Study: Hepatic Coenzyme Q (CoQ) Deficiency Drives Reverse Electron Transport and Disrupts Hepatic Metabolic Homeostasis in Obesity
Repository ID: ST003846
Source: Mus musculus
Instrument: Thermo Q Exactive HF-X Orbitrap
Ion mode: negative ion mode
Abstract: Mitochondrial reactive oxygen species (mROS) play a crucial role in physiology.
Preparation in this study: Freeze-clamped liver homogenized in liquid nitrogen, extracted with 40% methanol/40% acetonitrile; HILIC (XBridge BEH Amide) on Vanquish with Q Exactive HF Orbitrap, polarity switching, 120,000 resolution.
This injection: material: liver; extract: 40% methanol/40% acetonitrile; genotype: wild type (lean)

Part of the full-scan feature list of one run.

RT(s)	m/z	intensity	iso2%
254	183.029	8.2e4	-
254	283.926	7.1e4	-
254	139.897	2.7e4	-
254	148.907	2.3e4	-
254	303.975	1.8e4	-
255	204.014	4.7e4	-
255	146.908	4.2e4	-
255	165.006	4.2e4	-
255	244.007	2.6e4	-
255	259.013	2.0e4	-
255	212.835	2.0e4	-
257	270.943	1.4e5	-
257	154.018	1.0e5	-
257	310.935	8.1e4	-
257	286.974	7.7e4	-
257	280.957	6.4e4	-
257	240.964	5.4e4	-
257	294.904	5.4e4	-
257	352.946	5.2e4	-
257	376.907	4.7e4	-
257	346.929	4.2e4	-
257	304.918	3.9e4	-
257	163.025	3.5e4	-
257	334.896	3.4e4	-
257	264.926	3.2e4	-
257	386.921	3.2e4	-
257	370.890	3.0e4	-
257	392.938	2.9e4	-
257	400.868	2.5e4	-
257	211.002	2.5e4	-
257	214.833	2.2e4	-
257	416.899	2.0e4	-
257	147.066	1.9e4	-
257	452.893	1.9e4	-
257	286.917	1.8e4	-
257	458.910	1.8e4	-
258	217.083	1.5e5	-
258	188.940	1.4e5	-
258	162.960	1.4e5	-
258	132.982	1.2e5	-
